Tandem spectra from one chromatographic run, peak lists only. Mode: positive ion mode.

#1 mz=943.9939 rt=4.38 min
943.994 / 1000
155.070 / 130
614.188 / 83
226.115 / 77
325.207 / 77
225.059 / 73
207.990 / 69
526.356 / 63
474.281 / 59
748.395 / 59
670.285 / 53
806.887 / 51
836.490 / 49
933.525 / 47
522.220 / 42
501.181 / 40
323.272 / 36
615.904 / 32

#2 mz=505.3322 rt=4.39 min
505.332 / 1000
244.142 / 130
487.112 / 85
189.020 / 82
306.094 / 57
307.170 / 55
430.930 / 39
434.970 / 38

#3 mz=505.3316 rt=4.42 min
505.334 / 1000
195.118 / 105
261.115 / 90
341.080 / 85
267.980 / 63
503.286 / 63
250.183 / 57
404.866 / 48
150.969 / 42
500.380 / 31

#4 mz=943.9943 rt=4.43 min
943.989 / 1000
189.124 / 112
375.178 / 104
852.401 / 94
273.097 / 88
409.075 / 84
463.936 / 67
695.955 / 67
247.121 / 65
565.959 / 61
473.283 / 60
584.167 / 51
941.475 / 51
277.138 / 48
392.154 / 47
872.404 / 47
881.264 / 40
614.933 / 35
559.825 / 33

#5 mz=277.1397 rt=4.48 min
277.136 / 1000
233.132 / 213
229.962 / 152
179.083 / 144
99.970 / 132
250.095 / 91
241.984 / 86
105.073 / 81
235.120 / 81

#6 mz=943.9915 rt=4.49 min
944.001 / 1000
905.454 / 211
428.965 / 146
402.196 / 116
942.205 / 105
163.036 / 95
263.133 / 91
310.125 / 91
339.191 / 91
572.671 / 84
424.468 / 82
657.063 / 77
461.107 / 75
231.089 / 73
309.026 / 68
478.776 / 64
681.873 / 64
663.508 / 61
759.949 / 59
831.421 / 52
874.288 / 50
848.928 / 30
398.979 / 25

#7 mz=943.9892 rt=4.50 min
943.990 / 1000
657.976 / 141
567.257 / 139
99.994 / 132
554.341 / 127
280.846 / 125
667.985 / 116
838.839 / 111
403.143 / 102
197.087 / 100
906.969 / 98
784.207 / 95
185.075 / 93
697.995 / 82
923.158 / 82
906.075 / 80
389.206 / 75
629.013 / 75
677.982 / 70
490.849 / 59
801.855 / 59
942.431 / 55
358.905 / 52
422.800 / 52
654.972 / 48
240.126 / 45
426.441 / 45
915.978 / 41

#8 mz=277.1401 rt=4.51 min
277.139 / 1000
229.991 / 68
218.026 / 65
255.053 / 55
191.083 / 20

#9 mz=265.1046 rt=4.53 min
265.103 / 1000
85.096 / 221
263.235 / 162
261.843 / 157
206.149 / 134
261.090 / 132
206.130 / 109

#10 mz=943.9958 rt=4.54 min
943.997 / 1000
442.949 / 96
155.074 / 81
844.075 / 73
395.178 / 63
579.065 / 60
342.126 / 58
449.116 / 56
607.308 / 55
882.932 / 50
593.333 / 49
623.267 / 49
926.496 / 44
279.062 / 43
821.311 / 43
909.037 / 40
933.513 / 34
682.409 / 31
505.234 / 27

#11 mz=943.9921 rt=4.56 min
943.987 / 1000
545.943 / 50
368.126 / 49
247.958 / 45
322.740 / 43
335.143 / 42
377.879 / 42
592.133 / 39
851.657 / 38
859.939 / 38
466.245 / 37
579.556 / 36
858.037 / 35
594.322 / 34
545.791 / 32
932.349 / 30
658.324 / 29
862.912 / 27
844.716 / 25
453.195 / 23
730.990 / 21
939.933 / 21
289.949 / 17
882.955 / 16
927.595 / 15

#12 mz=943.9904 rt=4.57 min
943.980 / 1000
940.957 / 119
99.044 / 113
671.095 / 96
604.924 / 91
345.148 / 85
274.044 / 83
447.202 / 78
314.904 / 76
893.282 / 76
215.090 / 69
560.156 / 69
306.932 / 65
941.339 / 63
922.007 / 61
317.809 / 59
125.064 / 58
821.443 / 56
656.172 / 48
864.333 / 45
779.925 / 43
439.083 / 39
638.636 / 37
928.542 / 26

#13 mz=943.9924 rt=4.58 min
944.000 / 1000
338.893 / 245
212.114 / 219
365.277 / 212
279.833 / 180
446.175 / 167
191.082 / 157
320.199 / 147
598.408 / 147
822.155 / 144
232.022 / 121
629.905 / 118
452.134 / 111
864.865 / 108
941.506 / 101
622.007 / 98
909.926 / 98
814.852 / 95
664.026 / 88
924.775 / 88
855.407 / 75
290.974 / 69
558.025 / 65
373.140 / 59
317.309 / 39

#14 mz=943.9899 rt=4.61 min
943.989 / 1000
193.087 / 105
237.022 / 101
716.011 / 101
920.964 / 94
450.209 / 87
689.294 / 83
468.021 / 74
655.277 / 72
279.178 / 66
718.948 / 63
441.351 / 59
273.961 / 50
626.847 / 44
828.926 / 41

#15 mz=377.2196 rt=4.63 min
377.215 / 1000
99.982 / 119
258.075 / 110
278.147 / 98
281.873 / 89

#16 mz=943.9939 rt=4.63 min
943.997 / 1000
81.033 / 125
654.067 / 99
376.212 / 80
171.115 / 76
535.960 / 72
298.818 / 65
607.143 / 63
562.653 / 57
423.355 / 53
473.157 / 38
941.264 / 28

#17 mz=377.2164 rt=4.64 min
377.221 / 1000
317.150 / 155
332.894 / 129
375.174 / 102

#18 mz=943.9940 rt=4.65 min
944.000 / 1000
314.943 / 152
451.087 / 133
658.314 / 133
723.278 / 122
622.102 / 117
245.117 / 109
942.472 / 92
527.027 / 82
879.093 / 79
479.986 / 68
393.305 / 65
900.252 / 54
368.197 / 52
484.411 / 52
651.801 / 41

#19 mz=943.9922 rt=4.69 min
943.988 / 1000
441.366 / 314
442.374 / 185
217.194 / 183
423.357 / 177
193.154 / 137
383.329 / 119
95.085 / 115
130.059 / 108
177.189 / 105
247.219 / 104
339.260 / 104
159.024 / 102
635.399 / 96
365.324 / 93
247.185 / 92
323.091 / 87
617.373 / 87
315.269 / 84
533.386 / 82
133.042 / 76
499.542 / 75
248.099 / 70
340.159 / 70
600.390 / 69
518.978 / 67
189.168 / 66
523.533 / 63

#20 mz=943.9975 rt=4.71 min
943.993 / 1000
441.374 / 376
423.359 / 362
599.390 / 187
442.374 / 181
247.205 / 138
323.094 / 121
177.159 / 118
129.055 / 109
635.416 / 97
617.389 / 94
201.035 / 91
205.031 / 91
309.123 / 88
219.176 / 86
195.164 / 77
205.155 / 77
109.103 / 75
306.088 / 72
383.326 / 72
130.059 / 65
141.015 / 65
189.164 / 65
340.093 / 64
161.115 / 63
193.155 / 63
220.178 / 63
269.221 / 63

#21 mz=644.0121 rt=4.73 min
644.007 / 1000
414.273 / 129
355.983 / 120
422.945 / 120
547.142 / 108
292.878 / 102
359.060 / 41

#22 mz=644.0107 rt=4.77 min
644.004 / 1000
95.050 / 257
133.094 / 172
175.036 / 167
80.945 / 137
470.901 / 132
565.969 / 125
256.855 / 122
156.073 / 112
363.102 / 100
585.235 / 100
328.148 / 90
509.065 / 70
360.252 / 67
563.251 / 47
566.330 / 40

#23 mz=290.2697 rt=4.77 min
242.250 / 1000
89.078 / 735
273.036 / 662
184.127 / 651
195.173 / 627
272.045 / 482
228.236 / 325
243.227 / 265
257.002 / 145

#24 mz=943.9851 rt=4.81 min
943.987 / 1000
667.040 / 162
293.159 / 139
252.115 / 117
386.943 / 113
386.877 / 108
205.102 / 106
125.062 / 100
400.008 / 100
327.232 / 97
375.034 / 89
396.001 / 78
449.188 / 78
902.003 / 78
735.801 / 58
398.662 / 54
823.185 / 50
532.746 / 45

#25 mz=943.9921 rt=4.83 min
943.989 / 1000
533.242 / 134
817.366 / 104
587.063 / 92
652.305 / 85
644.005 / 83
656.944 / 78
874.970 / 78
670.111 / 73
655.978 / 68
922.004 / 66
607.274 / 64
723.162 / 61
923.168 / 54
887.440 / 47
674.999 / 45
709.732 / 45
883.884 / 42
939.690 / 26

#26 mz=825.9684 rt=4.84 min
825.977 / 1000
544.133 / 246
247.891 / 228
195.062 / 182
357.892 / 164
429.936 / 164
353.919 / 160
227.920 / 157
337.891 / 157
581.941 / 157
583.917 / 153
504.915 / 149
781.072 / 149
359.906 / 139
232.839 / 135
381.175 / 132
429.905 / 132
468.897 / 132
320.908 / 125
536.129 / 121
693.854 / 117
272.151 / 110
473.273 / 103
821.993 / 85
823.263 / 71
293.853 / 68

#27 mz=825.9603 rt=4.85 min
396.903 / 1000
712.009 / 938
356.886 / 891
470.866 / 860
99.038 / 844
693.945 / 829
804.008 / 829
245.892 / 782
559.939 / 782
696.967 / 688
395.152 / 641
520.993 / 641
651.029 / 641
777.757 / 641
191.092 / 578
469.908 / 562
248.915 / 547
357.903 / 531
633.344 / 531
649.732 / 531
229.921 / 516
579.930 / 500
316.081 / 485
810.373 / 469
737.977 / 438
304.923 / 422
326.210 / 422
255.885 / 391

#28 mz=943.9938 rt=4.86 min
943.988 / 1000
665.278 / 76
523.955 / 62
848.355 / 62
410.786 / 58
847.627 / 47
863.997 / 45
691.386 / 44
657.831 / 32

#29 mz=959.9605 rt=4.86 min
959.963 / 1000
957.979 / 154
256.844 / 148
783.386 / 110
910.960 / 106
642.011 / 81
423.223 / 77
410.967 / 71
677.932 / 65
828.994 / 65
918.912 / 56
390.927 / 54
898.904 / 54
926.285 / 54
252.927 / 52
410.788 / 52
863.956 / 52
677.987 / 48
774.861 / 44
946.225 / 44
946.134 / 42
957.098 / 42
746.597 / 40
825.949 / 31

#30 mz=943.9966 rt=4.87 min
211.141 / 1000
824.914 / 948
747.717 / 862
505.916 / 810
846.871 / 793
532.103 / 690
263.927 / 638
700.944 / 638
466.287 / 603
455.003 / 569
922.022 / 569
540.959 / 552
657.071 / 552
847.079 / 552
878.981 / 552
282.034 / 431

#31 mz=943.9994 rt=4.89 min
944.004 / 1000
268.219 / 127
652.689 / 105
510.144 / 91
439.335 / 89
817.379 / 89
458.222 / 85
313.254 / 82
366.194 / 82
584.247 / 78
718.041 / 78
625.255 / 73
631.949 / 73
901.988 / 73
507.808 / 71
421.364 / 67
544.183 / 67
941.532 / 65
599.385 / 60
615.403 / 60
656.956 / 60
761.451 / 60
527.208 / 56
941.074 / 53
926.220 / 49
644.849 / 40

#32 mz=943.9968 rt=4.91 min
943.990 / 1000
421.362 / 96
292.987 / 93
189.158 / 87
615.067 / 85
431.206 / 79
227.184 / 77
922.986 / 77
225.030 / 70
320.161 / 68
597.341 / 66
941.514 / 66
607.267 / 58
942.488 / 58
337.144 / 56
381.182 / 54
440.359 / 42
351.984 / 27
351.703 / 25

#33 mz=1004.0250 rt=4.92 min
944.001 / 1000
945.007 / 363
521.653 / 235
961.680 / 169
80.948 / 156
213.115 / 139
942.955 / 139
281.089 / 137
501.029 / 128
955.545 / 126
946.016 / 115
621.236 / 112
769.987 / 112
595.867 / 107
621.927 / 104
244.126 / 101
569.270 / 98
773.935 / 98
946.175 / 96
791.001 / 87
745.439 / 85
921.837 / 79
944.888 / 76
948.061 / 76
880.888 / 71
288.159 / 68
674.056 / 63
687.005 / 57

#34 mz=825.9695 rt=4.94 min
825.972 / 1000
823.994 / 204
693.941 / 198
373.861 / 175
581.850 / 173
216.950 / 167
458.739 / 152
357.909 / 139
801.052 / 137
693.650 / 134
551.467 / 129
413.270 / 126
395.196 / 121
673.945 / 106
545.956 / 103
664.943 / 103
581.933 / 98
296.959 / 95
266.921 / 93
654.330 / 90
476.993 / 85
386.834 / 82
561.924 / 82
784.461 / 75
185.932 / 67
783.776 / 67
429.910 / 64
513.701 / 64

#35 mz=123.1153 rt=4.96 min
123.114 / 1000
113.963 / 82
95.091 / 78

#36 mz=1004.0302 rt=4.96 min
943.989 / 1000
944.981 / 228
945.027 / 201
692.142 / 141
983.910 / 138
368.902 / 132
341.131 / 126
803.439 / 111
944.075 / 108
767.067 / 96
986.550 / 96
881.194 / 90
824.390 / 84
409.029 / 78
699.297 / 78
692.338 / 66
800.425 / 66
959.234 / 54

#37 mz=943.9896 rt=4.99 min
943.992 / 1000
483.250 / 88
771.257 / 70
293.062 / 68
591.502 / 66
886.905 / 66
537.744 / 60
739.753 / 60
703.971 / 54
294.840 / 52
447.047 / 50
548.085 / 42

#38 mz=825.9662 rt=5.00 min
825.964 / 1000
420.905 / 144
198.133 / 141
263.914 / 141
378.894 / 133
259.134 / 119
358.889 / 119
586.933 / 119
243.902 / 114
173.079 / 111
713.983 / 111
345.953 / 108
624.887 / 108
544.962 / 102
768.908 / 100
337.895 / 97
339.953 / 97
673.919 / 94
259.936 / 91
462.984 / 91
824.026 / 91
604.976 / 75
822.003 / 69
330.112 / 61
813.737 / 61
487.753 / 55
525.277 / 53
711.986 / 53

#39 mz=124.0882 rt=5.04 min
124.087 / 1000
95.939 / 200

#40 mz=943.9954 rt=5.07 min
943.989 / 1000
319.190 / 146
617.323 / 126
485.096 / 119
837.985 / 91
223.998 / 88
941.300 / 88
419.126 / 84
682.886 / 79
631.986 / 73
852.478 / 73
476.821 / 71
634.294 / 68
489.916 / 66
719.115 / 46

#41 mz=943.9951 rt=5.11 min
943.995 / 1000
213.112 / 201
931.469 / 162
436.886 / 152
921.957 / 149
573.216 / 146
740.621 / 122
753.372 / 113
237.848 / 110
387.160 / 110
570.015 / 110
703.012 / 104
644.987 / 101
941.347 / 98
909.436 / 88
868.979 / 85
762.068 / 76
631.113 / 73
849.511 / 70
934.572 / 64
688.411 / 61

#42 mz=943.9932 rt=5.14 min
943.989 / 1000
198.971 / 131
301.151 / 106
282.186 / 100
317.211 / 97
328.164 / 97
759.270 / 97
497.209 / 91
341.937 / 88
329.950 / 86
357.212 / 84
451.896 / 84
660.047 / 78
628.909 / 68
442.910 / 64
661.009 / 58
925.073 / 57
606.941 / 46
843.940 / 36
664.235 / 33
469.310 / 20

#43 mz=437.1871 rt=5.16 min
437.191 / 1000
335.175 / 121
355.203 / 103
332.843 / 70
416.978 / 34

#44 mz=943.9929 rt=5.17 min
943.995 / 1000
173.072 / 210
498.296 / 194
245.015 / 185
883.233 / 175
581.095 / 159
200.090 / 156
589.664 / 146
377.889 / 131
465.151 / 121
897.012 / 121
372.169 / 76
807.082 / 57
928.958 / 57
859.947 / 38

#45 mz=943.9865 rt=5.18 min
943.979 / 1000
531.250 / 270
406.168 / 262
428.261 / 215
880.008 / 203
325.202 / 199
473.186 / 191
311.335 / 188
437.193 / 180
283.144 / 160
391.022 / 148
531.177 / 129
760.911 / 129
669.972 / 125
629.122 / 105
894.137 / 105
913.004 / 102
609.078 / 98
652.969 / 94
752.522 / 94
754.462 / 94
913.398 / 90
485.874 / 86
616.988 / 78
624.712 / 70
869.346 / 55
857.997 / 47

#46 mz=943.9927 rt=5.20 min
943.989 / 1000
335.221 / 244
511.688 / 244
119.088 / 235
527.046 / 189
301.094 / 166
545.200 / 166
534.148 / 157
413.177 / 152
527.090 / 152
546.170 / 152
528.183 / 147
437.184 / 138
863.109 / 134
677.305 / 129
407.144 / 120
490.164 / 120
553.220 / 115

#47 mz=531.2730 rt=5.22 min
119.084 / 1000
531.274 / 221
263.127 / 153
120.088 / 121
397.196 / 102
133.063 / 79
411.177 / 57
135.077 / 49
243.094 / 48
264.131 / 25
279.120 / 21
398.198 / 21
412.181 / 20
307.124 / 20
265.137 / 18
235.146 / 17
171.112 / 17
117.068 / 16
111.040 / 16
107.088 / 15
159.117 / 14
217.121 / 14
261.119 / 14
129.051 / 13
244.108 / 12
250.020 / 11
129.031 / 11
158.105 / 10

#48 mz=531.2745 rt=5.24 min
119.086 / 1000
531.272 / 707
397.204 / 328
118.087 / 224
513.279 / 197
181.107 / 193
93.072 / 169
111.043 / 162
135.083 / 148
415.217 / 141
463.018 / 135
463.063 / 131
379.867 / 128
261.118 / 124
400.256 / 117
437.205 / 117
243.107 / 97
328.766 / 90
120.967 / 79
438.205 / 55
359.849 / 45

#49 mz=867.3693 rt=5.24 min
453.165 / 1000
454.168 / 166
455.170 / 128
726.013 / 35
358.170 / 33
437.191 / 31
346.029 / 30
456.157 / 30
688.996 / 27
453.007 / 27
528.061 / 25
313.018 / 24
437.163 / 24
456.962 / 23
215.109 / 21
451.310 / 21
783.758 / 21
831.473 / 21
164.918 / 20
519.199 / 20
666.559 / 18
491.101 / 15
456.664 / 14
418.006 / 11
227.909 / 11
415.149 / 11

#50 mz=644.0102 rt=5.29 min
644.009 / 1000
518.969 / 269
628.962 / 202
461.133 / 160
400.861 / 154
325.219 / 144
322.214 / 135
345.158 / 135
475.024 / 135
641.224 / 125
387.274 / 112
563.330 / 96
449.095 / 67
334.154 / 51
508.006 / 42

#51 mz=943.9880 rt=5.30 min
943.987 / 1000
710.997 / 175
405.020 / 172
417.167 / 143
249.012 / 120
880.681 / 120
789.974 / 102
903.205 / 88
642.557 / 76
914.122 / 70
531.091 / 32

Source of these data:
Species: Staphylococcus aureus
MS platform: maXis
Preparation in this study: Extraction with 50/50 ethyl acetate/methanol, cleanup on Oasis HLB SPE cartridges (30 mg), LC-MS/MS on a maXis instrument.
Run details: material: bacterial isolate extract; extract: ethyl acetate/methanol 50/50, SPE Oasis HLB; clinical group: atopic dermatitis
Title: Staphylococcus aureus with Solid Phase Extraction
